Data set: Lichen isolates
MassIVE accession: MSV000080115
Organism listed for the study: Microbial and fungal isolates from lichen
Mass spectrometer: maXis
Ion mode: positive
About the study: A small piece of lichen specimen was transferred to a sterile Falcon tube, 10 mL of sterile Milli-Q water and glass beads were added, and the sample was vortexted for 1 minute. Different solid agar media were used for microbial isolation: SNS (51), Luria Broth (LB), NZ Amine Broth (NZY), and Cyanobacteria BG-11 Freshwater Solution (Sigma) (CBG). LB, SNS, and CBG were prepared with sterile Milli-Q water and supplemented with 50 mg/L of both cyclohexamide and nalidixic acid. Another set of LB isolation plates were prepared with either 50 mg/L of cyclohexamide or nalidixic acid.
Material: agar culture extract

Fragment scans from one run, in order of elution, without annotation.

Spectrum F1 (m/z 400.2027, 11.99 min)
# m/z (Th)	Rel. Int.
400.204	0.28
398.696	0.09
398.193	0.34
397.697	0.77
397.253	0.09
397.192	1.00
392.468	0.09
390.682	0.09
390.199	0.11
389.999	0.09
381.287	0.13
380.670	0.10
343.653	0.10
341.149	0.08
329.667	0.09
320.136	0.10
318.159	0.09
250.182	0.08
248.052	0.09
244.115	0.11
230.107	0.08
219.104	0.08

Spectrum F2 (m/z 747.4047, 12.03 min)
# m/z (Th)	Rel. Int.
747.400	1.00
745.264	0.06
690.821	0.08
665.230	0.06
636.362	0.06
634.321	0.19
633.328	0.05
617.293	0.05
616.314	0.28
616.155	0.09
590.298	0.08
544.281	0.06
509.268	0.06
473.233	0.24
469.736	0.06
412.227	0.06
405.919	0.06
397.895	0.05
328.190	0.06
324.842	0.05
227.109	0.07
202.094	0.06

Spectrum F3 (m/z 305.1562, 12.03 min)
# m/z (Th)	Rel. Int.
305.157	1.00
303.271	0.06
303.183	0.07
303.141	0.07
286.173	0.08
263.906	0.05
259.067	0.07
245.213	0.06
236.019	0.06
209.780	0.06
167.078	0.07
158.917	0.06
153.899	0.09
67.961	0.11

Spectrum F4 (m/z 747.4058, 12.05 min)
# m/z (Th)	Rel. Int.
747.403	1.00
659.167	0.03
636.313	0.03
635.316	0.08
634.322	0.14
623.326	0.03
622.349	0.04
617.319	0.06
616.307	0.13
607.345	0.03
520.278	0.03
518.400	0.03
515.942	0.03
509.270	0.08
505.887	0.03
487.287	0.03
473.230	0.25
447.035	0.03
446.185	0.03
397.201	0.04
266.117	0.03
235.097	0.04

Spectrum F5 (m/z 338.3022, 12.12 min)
# m/z (Th)	Rel. Int.
338.303	1.00
336.302	0.05
304.995	0.05
299.283	0.05
297.060	0.06
295.959	0.05
292.066	0.05
291.195	0.05
282.285	0.06
258.888	0.06
255.005	0.06
246.018	0.06
241.964	0.06
239.151	0.05
239.096	0.08
226.945	0.07
217.070	0.07
212.888	0.07
202.095	0.06
149.027	0.09
130.078	0.08

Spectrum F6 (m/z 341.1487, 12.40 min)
# m/z (Th)	Rel. Int.
341.149	1.00
339.130	0.05
324.129	0.06
323.145	0.07
311.199	0.05
288.022	0.04
249.087	0.05
240.105	0.05
224.069	0.05
222.092	0.05
202.122	0.12
201.117	0.12
200.109	0.05
186.091	0.05
181.072	0.04
177.138	0.06
173.082	0.07
170.101	0.07
168.080	0.04
159.069	0.08
134.057	0.08
134.035	0.04

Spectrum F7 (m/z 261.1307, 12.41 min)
# m/z (Th)	Rel. Int.
261.131	1.00
224.988	0.09
219.900	0.05
207.882	0.06
204.943	0.06
199.916	0.06
159.060	0.07
133.968	0.06
120.081	0.08
107.086	0.05

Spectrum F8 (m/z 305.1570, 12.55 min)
# m/z (Th)	Rel. Int.
305.154	1.00
303.134	0.06
302.913	0.06
284.932	0.05
282.876	0.07
265.890	0.05
263.905	0.06
262.851	0.05
247.982	0.07
247.838	0.06
243.843	0.06
241.923	0.06
237.879	0.06
235.882	0.05
234.298	0.05
231.937	0.06
220.242	0.07
205.079	0.07
171.116	0.06
155.082	0.07
60.006	0.07

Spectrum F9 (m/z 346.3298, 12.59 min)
# m/z (Th)	Rel. Int.
346.330	1.00
330.694	0.05
329.322	0.08
328.319	0.20
325.018	0.05
324.655	0.08
323.971	0.05
318.126	0.07
313.038	0.06
310.309	0.06
308.068	0.05
304.942	0.06
298.316	0.06
282.311	0.09
257.216	0.05
242.937	0.06
242.221	0.06
239.235	0.06
229.850	0.05
213.999	0.08
201.128	0.06
135.115	0.06

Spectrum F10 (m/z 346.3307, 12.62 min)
# m/z (Th)	Rel. Int.
346.331	1.00
329.321	0.07
328.319	0.13
311.319	0.08
310.307	0.06
310.266	0.04
303.949	0.04
298.311	0.05
292.324	0.04
286.002	0.06
275.279	0.04
250.162	0.04
242.125	0.05
235.124	0.04
222.995	0.04
202.981	0.05
193.200	0.06
180.943	0.05
176.064	0.05
164.021	0.04
130.067	0.04
45.067	0.06

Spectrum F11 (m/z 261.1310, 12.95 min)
# m/z (Th)	Rel. Int.
261.130	1.00
259.115	0.06
225.161	0.06
192.885	0.05
145.982	0.07
138.849	0.06
109.051	0.05
96.927	0.06
67.891	0.08
55.953	0.05

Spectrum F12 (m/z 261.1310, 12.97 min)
# m/z (Th)	Rel. Int.
261.130	1.00
259.115	0.06
235.020	0.07
213.920	0.06
205.909	0.07
193.842	0.06

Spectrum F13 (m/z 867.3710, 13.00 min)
# m/z (Th)	Rel. Int.
737.223	0.07
667.620	0.05
616.017	0.05
489.802	0.05
455.163	0.17
454.168	0.27
453.282	0.04
453.165	1.00
453.072	0.05
453.022	0.05
452.755	0.05
452.475	0.04
452.416	0.04
450.935	0.05
438.958	0.05
438.187	0.04
437.191	0.06
399.775	0.05
379.861	0.04
296.936	0.05
259.762	0.06
92.087	0.04

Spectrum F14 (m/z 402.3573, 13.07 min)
# m/z (Th)	Rel. Int.
402.355	1.00
364.094	0.03
359.187	0.03
349.999	0.03
341.244	0.03
335.927	0.03
304.950	0.03
295.029	0.03
285.265	0.03
284.909	0.03
284.265	0.19
283.263	0.66
282.224	0.03
273.733	0.03
265.962	0.03
265.190	0.04
253.000	0.03
239.010	0.03
237.207	0.03
215.998	0.03
136.931	0.03
88.891	0.03

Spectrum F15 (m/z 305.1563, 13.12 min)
# m/z (Th)	Rel. Int.
305.157	1.00
303.197	0.06
303.147	0.06
293.942	0.06
281.873	0.08
274.154	0.07
267.180	0.08
245.023	0.08
243.924	0.08
220.056	0.06
214.934	0.07
193.895	0.08
192.109	0.09
190.888	0.07
169.075	0.08
128.869	0.07
124.159	0.08
108.110	0.07

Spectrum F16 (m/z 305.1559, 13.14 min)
# m/z (Th)	Rel. Int.
305.157	1.00
302.902	0.06
300.741	0.08
294.772	0.07
263.901	0.07
232.097	0.09
229.895	0.08
177.048	0.09
156.891	0.06
86.863	0.07

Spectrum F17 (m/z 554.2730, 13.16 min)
# m/z (Th)	Rel. Int.
554.272	1.00
552.279	0.03
552.163	0.03
526.275	0.03
490.856	0.02
456.230	0.02
450.860	0.02
448.277	0.02
427.203	0.02
409.190	0.02
396.214	0.03
386.313	0.02
385.121	0.02
350.114	0.02
339.295	0.02
329.100	0.02
311.249	0.03
251.026	0.02
220.142	0.02
168.114	0.03
159.093	0.02
129.065	0.02

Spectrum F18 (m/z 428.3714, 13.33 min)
# m/z (Th)	Rel. Int.
428.371	1.00
426.315	0.05
426.262	0.05
418.405	0.04
409.246	0.05
405.899	0.04
366.223	0.05
359.882	0.05
320.170	0.05
310.281	0.24
309.277	0.40
309.057	0.05
308.194	0.04
239.167	0.05
220.266	0.04
217.756	0.06
182.898	0.05
146.083	0.08
119.086	0.05
114.963	0.05
100.078	0.05
97.100	0.04

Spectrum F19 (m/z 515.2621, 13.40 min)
# m/z (Th)	Rel. Int.
515.264	1.00
513.357	0.03
513.015	0.02
488.265	0.02
471.054	0.02
448.990	0.02
439.034	0.02
438.196	0.02
428.254	0.02
421.272	0.02
410.976	0.03
407.055	0.02
400.767	0.02
383.817	0.02
353.882	0.02
334.043	0.02
313.933	0.02
283.001	0.02
269.802	0.03
245.980	0.02
182.062	0.02
146.984	0.02

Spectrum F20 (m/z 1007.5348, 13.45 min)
# m/z (Th)	Rel. Int.
958.038	0.01
946.933	0.02
517.268	0.12
516.267	0.35
515.263	1.00
513.256	0.01
512.765	0.01
512.377	0.01
509.296	0.01
507.030	0.02
442.239	0.02
428.155	0.01
420.656	0.01
418.153	0.01
413.725	0.02
386.086	0.01
380.763	0.02
365.835	0.02
324.298	0.01
323.886	0.01
167.980	0.01
164.016	0.02

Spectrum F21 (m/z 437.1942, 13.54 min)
# m/z (Th)	Rel. Int.
437.191	1.00
424.755	0.05
414.153	0.06
409.130	0.06
402.055	0.07
395.032	0.06
378.048	0.05
371.916	0.07
371.164	0.05
368.355	0.07
351.975	0.05
338.232	0.05
337.272	0.10
329.035	0.05
322.897	0.05
317.775	0.07
304.133	0.06
267.073	0.05
263.237	0.05
182.091	0.05
173.027	0.06
145.103	0.07

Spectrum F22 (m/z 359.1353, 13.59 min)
# m/z (Th)	Rel. Int.
359.137	1.00
356.256	0.06
354.707	0.06
330.941	0.06
301.191	0.05
297.012	0.06
269.884	0.07
261.801	0.06
239.168	0.07
181.147	0.05
109.106	0.07

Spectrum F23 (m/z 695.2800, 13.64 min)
# m/z (Th)	Rel. Int.
628.268	0.08
623.742	0.06
575.712	0.11
550.811	0.11
547.043	0.07
538.968	0.09
461.225	0.06
433.955	0.07
423.979	0.08
381.107	0.06
362.147	0.09
360.143	0.19
359.188	0.05
359.135	1.00
337.262	0.07
334.872	0.08
270.269	0.07
255.103	0.07
239.896	0.07
202.952	0.07
175.048	0.10
169.142	0.08

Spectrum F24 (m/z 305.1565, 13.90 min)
# m/z (Th)	Rel. Int.
305.156	1.00
303.137	0.28
294.215	0.04
280.865	0.04
280.028	0.05
279.922	0.04
278.223	0.04
259.910	0.04
257.107	0.05
241.153	0.05
240.165	0.04
239.971	0.04
239.161	0.04
237.020	0.04
212.174	0.05
204.860	0.04
194.824	0.05
185.036	0.04
179.863	0.04
172.967	0.04
145.969	0.04
123.119	0.04

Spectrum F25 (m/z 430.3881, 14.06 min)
# m/z (Th)	Rel. Int.
430.390	1.00
415.203	0.05
411.807	0.06
409.239	0.05
403.022	0.05
344.698	0.06
313.308	0.08
312.295	0.19
311.294	0.63
311.094	0.05
310.880	0.05
309.292	0.05
307.304	0.04
290.076	0.04
284.822	0.04
278.884	0.05
247.068	0.04
226.960	0.06
208.951	0.05
158.965	0.04
109.105	0.05
69.951	0.04

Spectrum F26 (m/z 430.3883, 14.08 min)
# m/z (Th)	Rel. Int.
430.390	1.00
385.144	0.01
322.218	0.01
320.922	0.01
312.298	0.11
311.292	0.34
310.981	0.01
297.282	0.01
290.927	0.01
245.092	0.01
226.948	0.02
208.951	0.01
149.134	0.01
146.083	0.01
144.076	0.01
139.115	0.01
121.104	0.01
112.092	0.01
111.083	0.01
100.078	0.01
95.106	0.01
95.086	0.01

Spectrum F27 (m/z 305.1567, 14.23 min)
# m/z (Th)	Rel. Int.
305.155	1.00
303.138	0.06
263.907	0.11
254.754	0.07
219.835	0.08
199.166	0.07
167.109	0.07
162.873	0.06
120.959	0.05

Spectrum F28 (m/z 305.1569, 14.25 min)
# m/z (Th)	Rel. Int.
305.156	1.00
303.225	0.03
302.951	0.03
302.899	0.03
280.871	0.03
245.899	0.03
239.146	0.03
226.888	0.03
218.898	0.04
213.216	0.03
199.855	0.03
195.167	0.03
175.998	0.04
154.050	0.03
147.112	0.03
123.842	0.03
113.098	0.03
111.056	0.03

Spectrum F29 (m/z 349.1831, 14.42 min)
# m/z (Th)	Rel. Int.
349.184	1.00
327.217	0.06
323.205	0.09
316.729	0.08
315.186	0.07
304.796	0.09
289.151	0.12
260.915	0.07
252.791	0.09
252.168	0.06
251.157	0.07
210.996	0.06
197.115	0.09
196.100	0.06
178.167	0.06
177.005	0.09
151.100	0.07
135.115	0.07

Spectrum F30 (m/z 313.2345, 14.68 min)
# m/z (Th)	Rel. Int.
313.233	1.00
311.154	0.05
300.213	0.04
298.773	0.04
291.908	0.04
289.153	0.05
279.099	0.04
270.187	0.03
267.990	0.04
252.095	0.04
228.061	0.04
214.074	0.03
209.074	0.04
182.989	0.04
169.199	0.05
142.943	0.03
135.085	0.05
103.089	0.04
90.965	0.04
68.961	0.05

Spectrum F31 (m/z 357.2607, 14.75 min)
# m/z (Th)	Rel. Int.
357.260	1.00
355.294	0.10
354.281	0.05
333.268	0.09
317.161	0.08
315.151	0.08
269.102	0.09
263.251	0.09
235.836	0.08
214.062	0.07

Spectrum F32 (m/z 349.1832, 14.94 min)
# m/z (Th)	Rel. Int.
349.181	1.00
347.241	0.07
330.698	0.07
326.660	0.08
307.045	0.08
296.871	0.06
283.899	0.06
282.907	0.08
275.867	0.07
257.806	0.06
250.181	0.06
234.258	0.07
221.929	0.06
216.847	0.06
216.067	0.13
214.074	0.09
163.015	0.07
161.092	0.06
151.097	0.07
142.955	0.08
138.997	0.07
136.138	0.08

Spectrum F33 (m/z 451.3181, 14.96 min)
# m/z (Th)	Rel. Int.
451.318	1.00
449.412	0.08
449.291	0.15
431.129	0.07
411.324	0.07
395.193	0.06
393.345	0.07
393.314	0.09
382.033	0.07
376.325	0.07
372.186	0.09
336.259	0.13
295.196	0.07
272.930	0.08
269.191	0.19
262.242	0.06
243.111	0.07
236.916	0.06
233.991	0.07
221.115	0.09
202.882	0.06
161.138	0.06

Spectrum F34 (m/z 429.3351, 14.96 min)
# m/z (Th)	Rel. Int.
429.335	1.00
390.785	0.07
382.314	0.06
381.317	0.10
312.296	0.07
271.198	0.11
248.149	0.07
237.109	0.06
220.180	0.06
213.175	0.08
187.146	0.11
173.135	0.08
171.121	0.06
163.107	0.07
158.967	0.07
157.106	0.07
149.095	0.06
136.114	0.06
131.061	0.08
118.048	0.06
109.064	0.21
51.917	0.07

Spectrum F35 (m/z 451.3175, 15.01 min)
# m/z (Th)	Rel. Int.
451.318	1.00
449.286	0.32
445.534	0.04
439.755	0.06
411.349	0.09
409.174	0.04
383.162	0.05
340.315	0.06
338.273	0.05
334.830	0.07
330.282	0.04
323.223	0.05
283.865	0.06
281.119	0.04
269.195	0.09
249.140	0.04
242.928	0.04
175.128	0.05
163.150	0.06
147.121	0.04
140.065	0.04
88.880	0.05

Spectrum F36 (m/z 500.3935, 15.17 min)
# m/z (Th)	Rel. Int.
500.391	1.00
497.923	0.05
482.373	0.07
464.862	0.07
435.674	0.05
383.127	0.05
382.111	0.05
373.176	0.06
321.336	0.05
305.906	0.05
294.936	0.05
258.913	0.05
236.148	0.40
227.956	0.05
205.130	0.06
187.053	0.06
184.881	0.05
163.140	0.05
162.117	0.05
144.100	0.09
107.044	0.05
54.958	0.05

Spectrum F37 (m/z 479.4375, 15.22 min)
# m/z (Th)	Rel. Int.
479.440	1.00
475.175	0.05
462.437	0.20
461.427	0.20
446.198	0.06
423.377	0.08
422.364	0.08
422.183	0.06
404.457	0.05
393.122	0.06
322.329	0.07
321.327	0.09
320.677	0.05
315.367	0.06
312.211	0.05
283.879	0.06
273.019	0.05
227.139	0.06
226.935	0.05
173.072	0.05
152.078	0.05
113.081	0.05

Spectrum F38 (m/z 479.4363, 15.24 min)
# m/z (Th)	Rel. Int.
479.439	1.00
463.429	0.07
462.428	0.16
461.430	0.45
461.351	0.08
460.402	0.07
421.358	0.12
407.272	0.07
373.219	0.09
322.333	0.08
321.326	0.35
289.954	0.07
288.174	0.07
280.279	0.08
263.061	0.07
245.160	0.09
225.145	0.13
220.934	0.08
158.975	0.08
142.948	0.10
125.109	0.08
110.101	0.07

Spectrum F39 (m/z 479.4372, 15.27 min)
# m/z (Th)	Rel. Int.
479.439	1.00
462.428	0.25
461.429	0.17
460.463	0.06
444.346	0.06
444.065	0.07
423.359	0.09
421.356	0.10
420.946	0.06
371.154	0.06
369.166	0.06
337.092	0.06
322.315	0.08
321.327	0.19
267.128	0.06
265.054	0.05
246.127	0.06
227.158	0.06
192.896	0.06
144.000	0.07
113.047	0.06
107.088	0.07

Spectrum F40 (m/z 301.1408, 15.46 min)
# m/z (Th)	Rel. Int.
301.140	1.00
299.201	0.02
299.060	0.15
298.766	0.03
285.033	0.02
284.063	0.02
283.033	0.07
282.880	0.02
282.354	0.02
282.048	0.04
281.051	0.12
273.262	0.03
268.027	0.02
266.998	0.02
260.067	0.02
248.986	0.02
245.084	0.04
220.780	0.03
201.947	0.02
197.017	0.02
188.911	0.02
51.908	0.02

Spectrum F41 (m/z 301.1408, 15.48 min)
# m/z (Th)	Rel. Int.
301.141	1.00
299.127	0.02
299.059	0.11
284.055	0.01
284.026	0.02
283.042	0.05
282.049	0.02
281.051	0.09
267.995	0.01
266.999	0.03
265.024	0.02
248.987	0.03
245.078	0.03
227.223	0.02
226.042	0.02
187.047	0.02
184.900	0.01
179.148	0.01
171.139	0.01
155.089	0.02
150.848	0.01
68.929	0.02

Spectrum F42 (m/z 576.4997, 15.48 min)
# m/z (Th)	Rel. Int.
576.498	0.14
573.432	0.05
509.308	0.04
411.027	0.05
377.174	0.06
375.215	0.05
359.874	0.05
335.142	0.04
316.315	0.05
302.145	0.08
301.139	1.00
299.299	0.10
299.214	0.08
299.145	0.06
298.308	0.07
295.165	0.05
294.082	0.06
244.219	0.06
220.177	0.05
219.173	0.09
196.799	0.05
156.026	0.05

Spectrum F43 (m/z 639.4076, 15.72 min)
# m/z (Th)	Rel. Int.
639.406	1.00
631.333	0.05
622.410	0.06
617.195	0.06
604.612	0.05
591.340	0.07
574.683	0.07
548.689	0.07
530.387	0.06
432.917	0.05
413.263	0.06
377.324	0.09
371.906	0.06
367.787	0.06
358.148	0.06
358.047	0.06
295.991	0.08
282.218	0.06
253.206	0.06
226.939	0.07
186.094	0.07
167.169	0.06

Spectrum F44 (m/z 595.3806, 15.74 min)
# m/z (Th)	Rel. Int.
595.383	1.00
593.340	0.06
589.014	0.07
562.369	0.08
548.065	0.07
528.290	0.06
527.156	0.09
516.296	0.06
509.271	0.06
455.972	0.05
405.051	0.05
398.115	0.06
397.234	0.08
390.039	0.07
388.845	0.06
267.005	0.06
231.114	0.05
199.090	0.05
186.088	0.07
175.139	0.07
107.967	0.05

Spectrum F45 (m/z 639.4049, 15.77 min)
# m/z (Th)	Rel. Int.
639.407	1.00
622.449	0.08
615.737	0.07
595.168	0.05
594.159	0.07
579.396	0.06
533.798	0.06
491.165	0.06
488.949	0.06
466.318	0.05
461.235	0.05
443.826	0.07
443.767	0.07
419.256	0.05
377.326	0.10
351.150	0.06
337.965	0.05
330.832	0.05
313.193	0.05
271.167	0.05
252.190	0.06
158.966	0.05

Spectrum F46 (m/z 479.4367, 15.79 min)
# m/z (Th)	Rel. Int.
479.438	1.00
477.159	0.05
476.308	0.05
475.101	0.06
463.464	0.06
463.423	0.05
462.434	0.19
462.342	0.05
461.426	0.25
444.333	0.06
424.398	0.05
423.371	0.05
422.375	0.05
421.361	0.06
321.314	0.05
302.916	0.06
293.744	0.05
236.894	0.06
230.070	0.05
225.142	0.22
125.130	0.06
125.110	0.05

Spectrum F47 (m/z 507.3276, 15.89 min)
# m/z (Th)	Rel. Int.
507.328	1.00
504.309	0.05
503.799	0.04
482.151	0.03
469.328	0.06
465.163	0.04
449.154	0.04
421.209	0.05
381.188	0.07
380.681	0.05
310.284	0.04
291.919	0.04
265.144	0.03
243.122	0.07
227.128	0.03
189.010	0.03
171.061	0.04
156.078	0.04
155.072	0.04
113.059	0.04
112.048	0.03
78.034	0.04

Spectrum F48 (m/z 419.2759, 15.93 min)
# m/z (Th)	Rel. Int.
419.277	1.00
417.297	0.04
413.016	0.02
397.888	0.03
388.711	0.03
376.661	0.03
369.909	0.03
353.066	0.02
352.102	0.03
333.160	0.03
332.089	0.03
310.088	0.02
284.110	0.02
269.982	0.02
219.248	0.02
218.898	0.02
173.085	0.02
171.061	0.02
149.020	0.03
142.058	0.02
136.119	0.02
127.146	0.03

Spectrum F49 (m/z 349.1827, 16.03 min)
# m/z (Th)	Rel. Int.
349.182	1.00
347.252	0.05
335.215	0.04
330.278	0.05
326.660	0.05
321.882	0.05
315.292	0.04
308.264	0.04
284.687	0.05
279.043	0.04
265.144	0.05
258.791	0.05
198.055	0.04
196.227	0.04
195.044	0.04
175.795	0.04
165.116	0.05
164.005	0.04
147.868	0.04
128.027	0.04
126.100	0.06
55.031	0.04

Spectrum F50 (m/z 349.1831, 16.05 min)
# m/z (Th)	Rel. Int.
349.183	1.00
347.323	0.05
347.174	0.05
306.251	0.07
281.903	0.07
270.106	0.07
254.154	0.06
230.841	0.05
218.865	0.06
210.092	0.07
206.001	0.06
201.049	0.07
199.076	0.06
172.107	0.06
167.035	0.07
143.170	0.07
129.985	0.06
123.116	0.06
120.889	0.07
109.930	0.06

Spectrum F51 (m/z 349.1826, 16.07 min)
# m/z (Th)	Rel. Int.
349.182	1.00
347.171	0.04
335.296	0.03
330.242	0.03
329.345	0.04
317.215	0.03
316.010	0.03
304.258	0.03
286.881	0.03
284.875	0.03
283.815	0.03
281.075	0.04
274.850	0.03
253.108	0.03
216.062	0.03
211.091	0.03
209.118	0.04
208.103	0.03
200.074	0.05
198.192	0.03
197.132	0.03
141.915	0.03

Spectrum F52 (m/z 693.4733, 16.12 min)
# m/z (Th)	Rel. Int.
693.476	1.00
691.542	0.10
691.459	0.07
690.387	0.07
587.496	0.10
581.150	0.10
565.022	0.09
551.493	0.08
475.157	0.08
384.370	0.09
354.128	0.08
301.134	0.10
255.103	0.10
238.917	0.10

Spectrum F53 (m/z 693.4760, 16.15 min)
# m/z (Th)	Rel. Int.
693.472	1.00
690.722	0.06
651.042	0.07
646.247	0.07
621.791	0.06
606.810	0.09
574.205	0.06
553.501	0.06
551.326	0.06
528.998	0.06
520.164	0.06
502.094	0.07
487.853	0.07
487.511	0.06
487.115	0.07
469.931	0.08
436.248	0.07
424.891	0.07
354.118	0.08
249.065	0.06
158.965	0.08
133.940	0.08

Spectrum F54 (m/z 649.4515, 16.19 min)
# m/z (Th)	Rel. Int.
649.450	1.00
647.438	0.04
626.247	0.04
625.515	0.04
619.040	0.04
601.600	0.05
570.306	0.04
558.001	0.04
506.940	0.05
474.152	0.04
465.846	0.04
417.030	0.05
369.235	0.04
352.935	0.04
334.174	0.04
316.149	0.05
265.962	0.04
226.958	0.06
197.160	0.04
192.076	0.04
162.937	0.04
133.069	0.05

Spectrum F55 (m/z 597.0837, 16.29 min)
# m/z (Th)	Rel. Int.
597.087	1.00
593.859	0.05
593.495	0.06
593.403	0.04
576.115	0.05
555.268	0.05
548.242	0.06
542.423	0.05
535.248	0.05
387.974	0.06
369.231	0.06
341.237	0.05
334.178	0.06
320.256	0.05
317.101	0.05
309.208	0.05
303.069	0.05
294.937	0.04
278.785	0.05
251.130	0.04
173.069	0.06
169.965	0.04

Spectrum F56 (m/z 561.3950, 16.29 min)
# m/z (Th)	Rel. Int.
561.399	1.00
542.789	0.06
540.320	0.06
509.767	0.06
498.417	0.06
485.957	0.06
485.216	0.10
478.966	0.06
459.190	0.07
458.380	0.07
427.867	0.06
368.184	0.07
358.977	0.07
266.033	0.06
253.869	0.07
248.933	0.08
235.131	0.08
209.199	0.06
200.956	0.06
173.890	0.10
173.073	0.07
134.074	0.09

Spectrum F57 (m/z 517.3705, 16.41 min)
# m/z (Th)	Rel. Int.
517.370	1.00
515.412	0.06
515.232	0.07
514.428	0.06
514.355	0.11
498.020	0.07
479.279	0.06
457.297	0.06
452.179	0.06
449.297	0.06
423.849	0.06
413.412	0.06
387.208	0.06
337.265	0.09
226.959	0.06
184.065	0.06
162.061	0.07
135.023	0.06
111.079	0.09
97.064	0.08

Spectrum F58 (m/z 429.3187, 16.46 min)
# m/z (Th)	Rel. Int.
429.316	1.00
427.312	0.12
404.858	0.06
397.983	0.07
389.775	0.07
377.124	0.06
317.037	0.06
233.994	0.08
227.127	0.06
226.956	0.09
219.098	0.06
203.047	0.07
177.133	0.09
173.127	0.08
158.003	0.07
145.103	0.06
109.068	0.06

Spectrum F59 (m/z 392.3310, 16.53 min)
# m/z (Th)	Rel. Int.
392.330	1.00
377.317	0.08
371.364	0.08
371.207	0.10
364.291	0.08
351.195	0.10
348.172	0.08
326.282	0.10
317.275	0.09
296.110	0.10
259.012	0.09
224.149	0.08
217.081	0.08
198.125	0.09
191.076	0.08
183.213	0.09
173.113	0.09
170.099	0.08
162.906	0.09
158.094	0.10
155.007	0.08
119.086	0.08

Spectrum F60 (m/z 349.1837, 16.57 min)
# m/z (Th)	Rel. Int.
349.183	1.00
347.185	0.04
335.864	0.05
310.146	0.04
309.215	0.04
304.254	0.04
261.089	0.05
257.953	0.05
244.272	0.05
226.090	0.04
225.749	0.04
216.068	0.04
212.156	0.04
212.067	0.04
211.803	0.07
199.059	0.04
198.060	0.05
179.186	0.04
147.921	0.04

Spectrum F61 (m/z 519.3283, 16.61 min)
# m/z (Th)	Rel. Int.
519.322	0.08
517.365	0.11
482.329	0.04
482.290	0.04
481.327	0.14
431.145	0.04
419.243	0.04
381.302	0.04
351.280	0.04
350.269	0.09
338.277	0.31
337.272	1.00
309.215	0.04
277.128	0.04
263.232	0.04
221.091	0.04
207.182	0.04
164.932	0.05
149.135	0.04
123.116	0.05
119.085	0.04
112.020	0.04

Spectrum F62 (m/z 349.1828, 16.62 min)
# m/z (Th)	Rel. Int.
349.183	1.00
347.258	0.03
347.180	0.04
335.289	0.04
330.767	0.04
329.335	0.04
309.209	0.05
306.241	0.05
301.346	0.07
261.144	0.05
237.836	0.05
216.067	0.04
215.849	0.04
200.069	0.05
196.889	0.04
191.905	0.04
190.205	0.04
189.136	0.05
154.067	0.04
128.149	0.05
123.878	0.07
121.045	0.07

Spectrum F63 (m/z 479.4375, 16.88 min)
# m/z (Th)	Rel. Int.
479.435	1.00
477.291	0.11
476.787	0.08
472.347	0.10
462.434	0.21
461.479	0.09
461.426	0.26
461.346	0.08
423.371	0.11
422.368	0.08
420.696	0.08
397.158	0.08
371.058	0.08
321.329	0.08
317.236	0.09
304.102	0.09
257.264	0.08
227.134	0.16
221.144	0.09
158.968	0.08
124.945	0.07
97.045	0.11
